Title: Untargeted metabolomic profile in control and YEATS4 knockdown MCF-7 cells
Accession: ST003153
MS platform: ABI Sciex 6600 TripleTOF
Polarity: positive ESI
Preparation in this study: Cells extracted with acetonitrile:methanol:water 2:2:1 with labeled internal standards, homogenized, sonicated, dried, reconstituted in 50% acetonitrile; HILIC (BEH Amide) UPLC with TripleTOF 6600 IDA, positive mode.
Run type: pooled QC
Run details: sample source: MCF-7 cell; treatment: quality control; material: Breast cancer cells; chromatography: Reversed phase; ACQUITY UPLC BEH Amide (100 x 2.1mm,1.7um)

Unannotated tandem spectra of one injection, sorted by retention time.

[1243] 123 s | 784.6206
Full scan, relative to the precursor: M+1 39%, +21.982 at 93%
• 184.0811(53)
• 185.0796(2)
• 778.5701(1)
• 784.6207(100)

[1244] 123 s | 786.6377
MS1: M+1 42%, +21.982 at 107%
• 184.0811(53)
• 784.6168(6)
• 786.6336(100)

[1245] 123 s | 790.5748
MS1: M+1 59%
• 184.0811(29)
• 649.5465(29)
• 786.6375(100)

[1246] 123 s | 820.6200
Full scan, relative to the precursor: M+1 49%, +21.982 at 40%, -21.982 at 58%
• 86.0979(3)
• 184.0811(61)
• 462.3235(2)
• 649.5536(25)
• 679.5895(19)
• 761.4930(3)
• 790.5762(10)
• 802.5707(2)
• 803.5982(2)
• 820.6149(100)

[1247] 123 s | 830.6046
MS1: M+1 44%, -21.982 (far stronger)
• 86.0965(2)
• 146.9859(1)
• 184.0791(21)
• 647.5351(2)
• 679.5968(4)
• 732.6011(1)
• 771.5354(10)
• 820.6351(11)
• 828.0392(2)
• 830.6052(100)

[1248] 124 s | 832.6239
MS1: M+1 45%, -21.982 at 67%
• 184.0791(35)
• 830.6052(2)
• 832.6194(100)

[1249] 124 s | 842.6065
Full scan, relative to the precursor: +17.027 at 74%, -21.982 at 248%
• 184.0791(16)
• 701.5927(10)
• 832.6234(100)

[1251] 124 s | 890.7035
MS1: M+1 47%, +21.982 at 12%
• 139.0505(1)
• 145.0026(1)
• 157.8436(1)
• 184.0811(38)
• 185.0758(2)
• 696.9065(2)
• 805.5953(2)
• 860.6415(30)
• 887.9127(2)
• 890.6913(100)

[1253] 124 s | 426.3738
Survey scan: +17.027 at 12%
• 60.0809(33)
• 64.9922(11)
• 69.0811(11)
• 79.0525(11)
• 85.0318(100)
• 91.1230(11)
• 95.0865(22)
• 97.1034(11)
• 114.0797(11)
• 115.9244(11)

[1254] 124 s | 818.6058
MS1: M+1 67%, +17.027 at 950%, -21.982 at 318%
• 184.0809(100)
• 385.2859(5)
• 426.3840(8)
• 487.6820(5)
• 490.3391(5)
• 518.9038(5)
• 565.8466(5)
• 677.5865(34)
• 759.5392(8)
• 818.6108(99)

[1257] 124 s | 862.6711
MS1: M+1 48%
• 184.0790(24)
• 862.6707(100)

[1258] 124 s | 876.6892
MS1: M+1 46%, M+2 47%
• 184.0809(15)
• 862.6748(100)
• 876.6830(12)

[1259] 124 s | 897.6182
• 152.8064(20)
• 170.1387(20)
• 178.1424(40)
• 184.0847(60)
• 209.1865(40)
• 756.6449(60)
• 760.6241(40)
• 876.6954(100)
• 879.6190(80)
• 884.6613(40)

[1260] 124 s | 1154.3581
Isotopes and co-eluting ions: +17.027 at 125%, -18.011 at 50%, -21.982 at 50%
• 176.8262(13)
• 183.8255(26)
• 193.8027(13)
• 237.1695(13)
• 238.1401(13)
• 271.7936(26)
• 847.1670(26)
• 897.6499(40)
• 1123.5503(26)
• 1154.3594(100)

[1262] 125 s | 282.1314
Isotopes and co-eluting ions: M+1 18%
• 49.0652(4)
• 57.0674(4)
• 73.0340(4)
• 81.0796(4)
• 87.9674(4)
• 95.0701(4)
• 105.0567(4)
• 132.0820(4)
• 134.1005(9)
• 150.0825(100)

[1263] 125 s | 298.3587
• 46.0658(4)
• 61.0137(4)
• 97.0300(4)
• 122.0715(4)
• 136.0638(100)
• 145.0380(4)

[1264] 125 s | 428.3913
• 60.0853(16)
• 67.0533(5)
• 85.0318(100)
• 87.9885(5)
• 136.0654(16)
• 267.2692(10)
• 298.3648(10)
• 369.3093(16)
• 423.0244(10)
• 428.3916(93)

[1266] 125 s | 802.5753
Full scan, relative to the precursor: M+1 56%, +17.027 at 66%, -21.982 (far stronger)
• 86.1004(3)
• 184.0847(34)
• 185.0833(6)
• 504.3673(3)
• 619.4965(8)
• 655.5989(5)
• 737.5006(6)
• 743.4971(16)
• 796.6132(78)
• 802.5742(100)

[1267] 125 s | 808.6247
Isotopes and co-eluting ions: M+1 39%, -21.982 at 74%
• 184.0809(46)
• 808.6212(100)

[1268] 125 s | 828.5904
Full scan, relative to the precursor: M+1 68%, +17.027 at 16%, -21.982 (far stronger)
• 184.0809(17)
• 808.6212(100)
• 828.5888(11)

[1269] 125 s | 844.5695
• 162.9444(5)
• 184.0790(18)
• 186.2035(5)
• 191.8862(5)
• 701.5848(9)
• 703.5927(55)
• 769.5025(23)
• 785.5023(18)
• 828.5848(96)
• 844.5593(100)

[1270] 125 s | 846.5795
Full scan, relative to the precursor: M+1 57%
• 162.9606(5)
• 184.0771(10)
• 185.0853(5)
• 324.0667(5)
• 701.5848(5)
• 703.5964(13)
• 705.6295(10)
• 787.4926(24)
• 844.6165(10)
• 846.5781(100)

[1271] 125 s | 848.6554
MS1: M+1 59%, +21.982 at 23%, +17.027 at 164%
• 163.9398(2)
• 184.0790(92)
• 402.2799(4)
• 705.6033(4)
• 707.6244(8)
• 787.5123(4)
• 789.4894(4)
• 846.0425(6)
• 846.5944(10)
• 848.6566(100)

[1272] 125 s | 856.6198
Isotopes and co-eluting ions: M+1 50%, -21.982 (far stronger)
• 175.7887(9)
• 184.0867(27)
• 186.0118(9)
• 201.8592(9)
• 673.5429(18)
• 690.7721(18)
• 707.6281(18)
• 758.5984(18)
• 797.5297(45)
• 848.6402(100)

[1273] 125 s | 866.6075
• 64.9276(9)
• 184.0809(96)
• 185.0833(36)
• 725.5804(70)
• 758.5868(18)
• 761.5818(18)
• 771.6638(18)
• 781.6038(27)
• 797.5377(27)
• 856.5971(100)

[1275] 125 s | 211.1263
• 44.0527(14)
• 54.0363(14)
• 70.0670(14)
• 81.0480(77)
• 122.0792(100)
• 123.0719(43)
• 127.0559(28)
• 139.1067(43)
• 165.1205(28)
• 169.0826(28)

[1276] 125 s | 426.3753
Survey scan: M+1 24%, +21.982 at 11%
• 60.0863(7)
• 67.0084(4)
• 69.0694(4)
• 73.8856(4)
• 81.0568(4)
• 85.0318(100)
• 97.0978(4)
• 211.1076(7)
• 367.3026(11)
• 426.3723(64)

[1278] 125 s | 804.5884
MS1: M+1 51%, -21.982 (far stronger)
• 86.1004(1)
• 184.0790(37)
• 621.5162(2)
• 653.5780(2)
• 663.5572(1)
• 745.5215(4)
• 794.6032(10)
• 804.5938(100)

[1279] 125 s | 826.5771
• 184.0771(25)
• 621.5128(3)
• 745.5024(7)
• 767.4998(5)
• 804.5858(100)
• 826.5833(23)

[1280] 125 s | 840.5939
• 44.0490(7)
• 60.0798(7)
• 184.0752(100)
• 185.0871(10)
• 699.5536(97)
• 755.5781(17)
• 760.6278(10)
• 782.6057(17)
• 822.5961(10)
• 826.5712(17)

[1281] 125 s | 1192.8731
• 184.0752(29)
• 244.0338(14)
• 248.8654(14)
• 450.0198(29)
• 515.0150(29)
• 699.5759(43)
• 755.5588(29)
• 840.6998(98)
• 848.3739(29)
• 1192.8787(100)

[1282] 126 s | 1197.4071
• 334.8899(40)
• 754.5316(40)
• 781.6114(40)
• 782.6057(40)
• 783.6047(40)
• 808.6050(40)
• 898.1592(40)
• 1080.2692(40)
• 1193.3835(40)
• 1197.3922(100)

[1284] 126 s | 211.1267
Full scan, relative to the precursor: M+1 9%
• 54.0353(15)
• 56.9560(8)
• 81.0467(100)
• 122.0730(48)
• 123.0719(15)
• 139.1034(38)
• 149.0941(15)
• 165.1205(38)
• 169.0844(15)
• 211.1280(30)

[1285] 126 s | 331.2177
• 81.0720(7)
• 97.0120(15)
• 98.9833(12)
• 137.0458(11)
• 210.1918(100)
• 240.1939(9)
• 251.1497(14)
• 268.1820(59)
• 286.1960(33)
• 314.1927(11)

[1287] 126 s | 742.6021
• 124.9986(2)
• 184.0809(64)
• 337.2859(2)
• 339.3047(2)
• 355.2346(2)
• 361.2941(4)
• 599.5190(4)
• 600.5311(4)
• 601.5406(100)
• 683.4926(4)

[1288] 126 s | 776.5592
• 184.0809(100)
• 185.0814(17)
• 186.0827(8)
• 387.3050(8)
• 443.7956(6)
• 593.4815(6)
• 601.5406(55)
• 635.5282(55)
• 717.5055(11)
• 742.6005(27)

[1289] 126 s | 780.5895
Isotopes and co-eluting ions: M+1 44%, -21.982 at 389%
• 184.0809(52)
• 780.5901(100)

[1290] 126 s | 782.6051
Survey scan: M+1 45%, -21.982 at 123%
• 184.0790(68)
• 780.5862(10)
• 782.6057(100)

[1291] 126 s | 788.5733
• 184.0809(93)
• 185.0814(12)
• 186.0846(4)
• 647.5273(3)
• 782.6018(100)

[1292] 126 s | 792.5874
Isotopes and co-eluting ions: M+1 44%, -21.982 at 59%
• 184.0809(25)
• 185.0814(2)
• 647.5202(3)
• 649.5352(3)
• 650.5348(3)
• 651.5604(100)
• 788.6443(75)
• 792.5881(23)

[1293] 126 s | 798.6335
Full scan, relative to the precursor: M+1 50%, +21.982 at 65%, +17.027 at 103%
• 83.0862(2)
• 184.0790(68)
• 185.0948(2)
• 186.0865(2)
• 517.1348(2)
• 615.4698(2)
• 651.5604(58)
• 739.5054(8)
• 792.5959(13)
• 798.6332(100)

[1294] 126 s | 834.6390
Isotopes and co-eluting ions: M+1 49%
• 184.0790(45)
• 798.6253(3)
• 834.6353(100)

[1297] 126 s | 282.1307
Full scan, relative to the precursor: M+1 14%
• 73.0268(5)
• 85.9701(5)
• 112.0208(5)
• 119.0870(5)
• 129.0167(5)
• 133.8452(5)
• 136.0671(16)
• 147.0762(5)
• 150.0843(100)
• 152.0379(5)

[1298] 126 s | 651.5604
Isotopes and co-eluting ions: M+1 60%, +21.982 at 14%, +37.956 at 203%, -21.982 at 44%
• 79.0538(25)
• 89.0635(25)
• 101.0608(25)
• 103.0512(25)
• 105.1129(25)
• 107.0874(50)
• 150.0860(50)
• 152.0309(25)
• 184.0811(100)
• 459.6652(50)

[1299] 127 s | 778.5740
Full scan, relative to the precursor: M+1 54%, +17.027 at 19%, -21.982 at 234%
• 184.0811(77)
• 637.5392(6)
• 778.5662(100)

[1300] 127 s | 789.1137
• 86.0979(2)
• 125.0019(4)
• 184.0811(100)
• 185.0815(29)
• 186.0886(10)
• 637.5534(4)
• 648.5368(5)
• 778.5779(42)

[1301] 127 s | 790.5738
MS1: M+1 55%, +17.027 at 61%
• 184.0791(7)
• 649.5465(100)
• 788.6490(3)
• 790.5841(9)

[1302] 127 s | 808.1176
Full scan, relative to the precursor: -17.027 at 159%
• 184.0791(100)
• 185.0835(3)
• 649.5536(47)
• 749.5375(5)
• 790.5881(7)

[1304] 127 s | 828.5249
• 45.0669(5)
• 52.9929(3)
• 73.1037(3)
• 86.1031(3)
• 184.0791(26)
• 476.3435(5)
• 645.5126(5)
• 769.5030(8)
• 785.4713(5)
• 814.6635(100)

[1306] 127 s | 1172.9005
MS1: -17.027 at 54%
• 184.0849(30)
• 490.3488(30)
• 702.5907(30)
• 703.4552(30)
• 710.2779(30)
• 712.9659(30)
• 758.5873(74)
• 781.5807(45)
• 843.6738(60)
• 1172.9176(100)

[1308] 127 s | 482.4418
• 85.0306(54)
• 89.0649(18)
• 92.0201(18)
• 159.0926(18)
• 173.8934(18)
• 268.1799(18)
• 277.7387(18)
• 309.1664(18)
• 310.3190(18)
• 482.4422(100)

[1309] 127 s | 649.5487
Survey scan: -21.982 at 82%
• 60.0537(4)
• 67.0602(4)
• 71.0847(4)
• 83.0863(8)
• 91.0534(8)
• 97.1062(4)
• 103.0969(4)
• 184.0811(8)
• 482.4514(8)
• 649.5465(100)

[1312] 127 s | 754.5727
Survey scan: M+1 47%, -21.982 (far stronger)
• 86.1005(2)
• 184.0791(56)
• 571.4838(2)
• 613.5473(3)
• 695.4863(4)
• 754.5709(100)

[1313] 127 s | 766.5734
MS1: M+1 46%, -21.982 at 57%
• 184.0791(3)
• 339.3024(4)
• 625.5490(100)
• 754.5632(9)
• 766.5819(5)

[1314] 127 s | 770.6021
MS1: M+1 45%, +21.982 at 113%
• 184.0791(43)
• 339.3024(3)
• 625.5490(100)
• 629.5695(8)
• 711.4582(3)
• 766.5624(7)
• 770.5949(50)

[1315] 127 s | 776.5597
• 125.0034(3)
• 184.0791(100)
• 185.0854(21)
• 186.0847(9)
• 382.6755(3)
• 629.5554(8)
• 635.5253(24)
• 711.4620(6)
• 717.4648(8)
• 770.6027(91)

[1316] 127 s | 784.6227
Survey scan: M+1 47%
• 184.0811(63)
• 784.6207(100)

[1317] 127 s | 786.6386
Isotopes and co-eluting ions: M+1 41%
• 184.0791(60)
• 784.6168(6)
• 786.6336(100)

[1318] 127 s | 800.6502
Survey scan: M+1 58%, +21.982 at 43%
• 184.0811(31)
• 786.6336(100)
• 800.6568(5)

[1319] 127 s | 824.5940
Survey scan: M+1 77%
• 184.0811(53)
• 309.2455(7)
• 683.6254(19)
• 737.1233(7)
• 741.5062(7)
• 744.4980(7)
• 765.5278(25)
• 800.6369(60)
• 807.4912(11)
• 824.6054(100)
